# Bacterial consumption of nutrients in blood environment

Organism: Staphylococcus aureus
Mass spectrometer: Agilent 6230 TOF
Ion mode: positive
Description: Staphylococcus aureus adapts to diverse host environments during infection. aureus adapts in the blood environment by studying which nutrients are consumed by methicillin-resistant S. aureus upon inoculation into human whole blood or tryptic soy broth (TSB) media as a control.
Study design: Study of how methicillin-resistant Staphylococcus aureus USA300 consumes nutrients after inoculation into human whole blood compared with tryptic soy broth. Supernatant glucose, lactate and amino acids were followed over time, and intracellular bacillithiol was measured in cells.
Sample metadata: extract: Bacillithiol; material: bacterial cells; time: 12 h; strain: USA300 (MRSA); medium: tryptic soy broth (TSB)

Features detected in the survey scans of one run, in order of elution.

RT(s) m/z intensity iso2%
723 430.168 7.3e3 -
723 224.018 7.2e3 -
723 134.085 6.8e3 -
723 579.348 6.8e3 -
723 61.008 6.6e3 -
723 1045.399 5.8e3 -
724 221.175 4.2e4 -
724 441.339 3.7e4 -
724 197.077 3.0e4 -
724 118.528 2.3e4 -
724 82.997 1.4e4 -
724 80.015 1.3e4 -
724 275.088 1.2e4 -
724 200.005 1.0e4 -
724 272.193 1.0e4 -
724 624.328 9.8e3 -
724 71.952 9.2e3 -
724 360.330 9.0e3 -
724 102.034 8.7e3 -
724 182.990 7.9e3 -
724 415.049 7.1e3 -
724 217.044 6.8e3 -
724 824.322 6.5e3 -
725 225.060 3.5e4 -
725 78.524 3.1e4 -
725 184.033 3.0e4 -
725 177.096 2.5e4 -
725 168.586 2.4e4 -
725 100.018 2.2e4 -
725 70.997 2.2e4 -
725 217.591 2.0e4 -
725 230.075 1.8e4 -
725 477.316 1.5e4 -
725 77.008 1.4e4 -
725 317.135 1.3e4 -
725 142.565 1.3e4 -
725 241.034 1.2e4 -
725 160.080 1.2e4 -
725 323.323 1.0e4 -
725 150.071 1.0e4 -
